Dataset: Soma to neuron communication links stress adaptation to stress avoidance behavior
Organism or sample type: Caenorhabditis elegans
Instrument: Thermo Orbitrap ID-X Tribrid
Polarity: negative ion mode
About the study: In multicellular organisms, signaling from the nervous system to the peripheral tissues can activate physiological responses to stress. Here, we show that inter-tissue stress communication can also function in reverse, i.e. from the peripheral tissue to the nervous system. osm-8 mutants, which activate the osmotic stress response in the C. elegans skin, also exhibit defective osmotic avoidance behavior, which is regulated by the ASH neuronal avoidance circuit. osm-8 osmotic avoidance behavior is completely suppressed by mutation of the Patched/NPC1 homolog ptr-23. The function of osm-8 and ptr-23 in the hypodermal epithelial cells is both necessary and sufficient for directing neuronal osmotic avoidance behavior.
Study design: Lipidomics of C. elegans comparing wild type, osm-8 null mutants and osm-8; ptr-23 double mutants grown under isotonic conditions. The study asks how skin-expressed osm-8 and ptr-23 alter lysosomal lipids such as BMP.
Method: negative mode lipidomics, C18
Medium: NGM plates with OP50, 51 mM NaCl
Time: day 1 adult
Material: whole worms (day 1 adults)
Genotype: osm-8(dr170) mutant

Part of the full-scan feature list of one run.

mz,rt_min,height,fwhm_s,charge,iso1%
653.5361,17.12,2.0e5,12,1,49
708.6145,17.12,1.2e5,8,-,-
337.2360,17.12,7.2e4,15,-,-
746.5701,17.14,9.1e4,9,-,-
861.6966,17.14,5.5e4,8,-,-
866.3376,17.17,2.7e5,6,1,49
1396.1715,17.17,1.3e5,6,-,-
742.3322,17.17,1.3e5,6,-,-
848.6377,17.17,8.1e4,6,-,-
628.5440,17.17,8.0e4,8,-,-
800.5780,17.17,7.3e4,8,-,-
847.6896,17.17,5.6e4,6,-,-
309.2799,17.17,4.9e4,82,-,-
824.5782,17.19,2.6e5,9,1,54
810.6014,17.19,2.0e5,6,1,80
325.3112,17.19,5.0e4,24,-,-
349.1866,17.19,5.0e4,58,-,-
796.6302,17.22,2.6e5,9,1,53
698.5933,17.22,2.1e5,9,1,69
714.5883,17.22,2.1e5,8,1,50
711.5895,17.22,2.1e5,6,1,49
878.8176,17.22,1.5e5,8,-,-
710.5935,17.22,1.5e5,8,-,-
1282.1390,17.22,1.4e5,6,-,-
712.6094,17.22,1.4e5,8,-,-
780.5658,17.22,1.3e5,5,-,-
443.2473,17.22,1.3e5,8,-,-
752.6018,17.22,1.1e5,15,-,-
780.6352,17.22,9.9e4,6,-,-
740.6046,17.22,9.4e4,8,-,-
791.5377,17.22,8.9e4,6,-,-
762.5918,17.22,8.8e4,6,-,-
810.6458,17.22,8.6e4,6,-,-
501.2339,17.22,7.5e4,32,-,-
437.2028,17.22,5.9e4,38,-,-
683.1010,17.22,5.1e4,43,-,-
314.0099,17.22,4.8e4,32,-,-
549.2551,17.22,4.2e4,46,-,-
717.5671,17.24,2.5e5,9,-,-
786.6091,17.24,2.0e5,6,-,-
706.6102,17.24,1.5e5,8,-,-
665.5839,17.24,1.3e5,6,-,-
838.6765,17.24,1.2e5,8,-,-
827.5335,17.24,1.1e5,6,-,-
846.6046,17.24,1.0e5,6,-,-
900.6697,17.24,9.8e4,8,-,-
789.5881,17.24,9.6e4,11,-,-
481.2290,17.24,8.4e4,53,-,-
742.6190,17.24,7.9e4,8,-,-
257.2397,17.24,5.2e4,29,-,-
387.0260,17.24,5.1e4,20,-,-
416.2367,17.24,4.6e4,11,-,-
284.1221,17.24,4.0e4,24,-,-
299.2016,17.24,3.9e4,23,-,-
703.5280,17.27,4.9e4,6,-,-
294.1791,17.27,3.9e4,15,-,-
311.1137,17.30,5.1e4,27,-,-
690.5805,17.32,1.8e5,6,-,-
814.5864,17.32,1.4e5,6,1,58
905.7119,17.32,1.1e5,6,-,-
941.6928,17.32,8.8e4,6,-,-
462.2425,17.32,3.7e4,26,-,-
768.5916,17.35,1.5e5,8,1,47
817.6556,17.35,9.3e4,8,-,-
741.6617,17.35,9.2e4,8,-,-
413.2543,17.35,4.3e4,53,-,-
934.6980,17.37,1.6e5,8,1,63
1036.6885,17.37,8.0e4,8,1,79
471.2236,17.37,6.8e4,35,-,-
390.1848,17.37,6.1e4,87,-,-
256.1999,17.37,5.7e4,174,-,-
353.1603,17.37,5.3e4,58,-,-
258.1063,17.37,4.2e4,55,-,-
499.2548,17.37,4.2e4,14,-,-
257.2122,17.37,4.1e4,24,-,-
302.1691,17.37,4.0e4,35,-,-
589.3231,17.37,4.0e4,17,-,-
389.1450,17.37,3.9e4,23,-,-
545.3332,17.37,3.9e4,20,-,-
455.3378,17.37,3.8e4,11,-,-
258.1428,17.37,3.7e4,23,-,-
339.2539,17.37,3.7e4,26,-,-
450.1977,17.37,3.7e4,15,-,-
824.5782,17.40,2.6e5,8,1,36
680.5832,17.40,2.6e5,6,-,-
1000.7361,17.40,1.7e5,6,1,63
972.6437,17.40,1.1e5,6,-,-
309.1707,17.40,7.6e4,111,-,-
272.1221,17.40,6.9e4,52,-,-
447.2598,17.40,6.0e4,84,-,-
505.2289,17.40,5.9e4,35,-,-
411.3477,17.40,4.9e4,17,-,-
411.3114,17.40,4.7e4,55,-,-
515.3226,17.40,4.7e4,26,-,-
441.2855,17.40,4.6e4,27,-,-
345.1190,17.40,4.3e4,15,-,-
431.2649,17.40,4.0e4,14,-,-
577.2866,17.40,3.9e4,21,-,-
432.9535,17.40,3.9e4,27,-,-
315.1086,17.42,6.4e4,160,-,-
369.1553,17.42,6.0e4,107,-,-
471.2598,17.42,5.8e4,108,-,-
297.2071,17.42,5.4e4,82,-,-
391.2335,17.42,4.6e4,20,-,-
273.1708,17.42,4.5e4,192,-,-
297.0969,17.42,4.4e4,18,-,-
357.2645,17.42,3.7e4,23,-,-
623.5728,17.45,8.5e4,59,-,-
399.1659,17.45,5.3e4,53,-,-
403.2700,17.45,5.0e4,30,-,-
551.2710,17.45,4.4e4,40,-,-
880.6042,17.47,1.2e5,6,-,-
971.7031,17.47,9.5e4,9,1,65
530.4659,17.47,3.9e4,12,-,-
757.6224,17.50,2.6e5,8,1,40
760.5857,17.50,1.8e5,8,1,47
844.6875,17.50,1.2e5,6,-,-
667.5517,17.50,1.1e5,14,-,-
289.1657,17.52,6.4e4,145,-,-
770.6065,17.55,2.6e5,8,1,55
703.5284,17.55,1.1e5,5,-,-
1003.7295,17.55,5.3e4,6,-,-
323.1500,17.55,4.3e4,12,-,-
672.5703,17.57,2.0e5,6,-,-
829.5683,17.57,8.8e4,6,-,-
531.3174,17.57,4.9e4,26,-,-
682.5261,17.57,4.9e4,9,-,-
545.2603,17.57,4.3e4,26,-,-
589.2867,17.57,4.0e4,23,-,-
366.2706,17.57,3.9e4,21,-,-
441.3220,17.57,3.8e4,21,-,-
908.5965,17.60,1.3e5,9,1,69
807.5864,17.60,1.1e5,6,-,-
392.2004,17.60,3.8e4,12,-,-
888.6692,17.63,1.3e5,9,-,-
787.6326,17.63,7.7e4,6,-,-
289.0929,17.63,4.1e4,17,-,-
314.0099,17.63,3.9e4,15,-,-
657.5788,17.65,1.0e5,6,-,-
988.7363,17.68,1.3e5,6,-,-
705.5679,17.68,6.1e4,6,-,-
355.2124,17.68,4.6e4,174,-,-
355.2488,17.68,4.4e4,208,-,-
289.0319,17.68,4.0e4,24,-,-
803.5802,17.70,2.3e5,12,1,50
868.6038,17.70,1.5e5,8,-,-
889.6725,17.70,1.4e5,9,-,-
687.5889,17.70,1.1e5,6,-,-
624.5933,17.70,7.7e4,6,-,-
437.2392,17.70,4.4e4,55,-,-
274.1013,17.70,3.8e4,27,-,-
824.6166,17.73,2.4e5,6,1,52
838.5934,17.73,1.3e5,8,-,-
737.6296,17.73,1.1e5,6,-,-
862.6533,17.73,1.0e5,6,-,-
519.3173,17.73,4.0e4,20,-,-
455.2649,17.75,4.6e4,53,-,-
750.5861,17.78,2.6e5,8,-,-
720.5756,17.78,2.5e5,8,1,45
652.5885,17.78,2.2e5,8,1,35
904.7198,17.78,2.2e5,9,-,-
748.6068,17.78,2.1e5,6,1,54
682.5989,17.78,1.7e5,8,1,41
782.6512,17.78,1.7e5,6,-,-
752.6405,17.78,1.3e5,6,-,-
861.7057,17.78,1.1e5,9,1,46
890.8536,17.78,8.7e4,6,-,-
726.6258,17.78,7.3e4,6,-,-
786.5534,17.78,5.2e4,8,-,-
529.3017,17.78,4.1e4,95,-,-
804.4485,17.80,1.3e5,6,-,-
297.0471,17.80,9.6e4,6,-,-
388.2056,17.80,4.9e4,52,-,-
360.1743,17.80,4.5e4,43,-,-
289.0323,17.80,4.3e4,24,-,-
254.2206,17.80,4.1e4,34,-,-
270.2156,17.80,4.1e4,53,-,-
696.5419,17.83,9.1e4,9,-,-
695.5741,17.83,7.6e4,9,-,-
521.2603,17.83,5.6e4,58,-,-
669.5229,17.83,4.2e4,8,-,-
813.6196,17.85,8.3e4,11,-,-
760.6342,17.85,5.7e4,8,-,-
782.6122,17.88,2.1e5,6,1,43
873.7059,17.88,1.2e5,11,1,51
814.6775,17.88,1.2e5,6,-,-
339.1811,17.88,4.9e4,195,-,-
868.6043,17.90,2.2e5,9,1,54
968.7015,17.90,1.6e5,6,1,55
889.6725,17.90,1.5e5,6,1,49
826.6758,17.90,1.5e5,8,1,55
840.6091,17.90,1.0e5,8,1,62
620.5622,17.90,9.7e4,6,-,-
935.7431,17.90,9.6e4,18,1,72
863.6569,17.90,6.7e4,6,-,-
775.6117,17.90,4.3e4,23,-,-
667.5518,17.93,1.1e5,9,-,-
295.1187,17.93,4.4e4,146,-,-
385.2959,17.93,4.3e4,9,-,-
423.3841,17.93,3.8e4,21,-,-
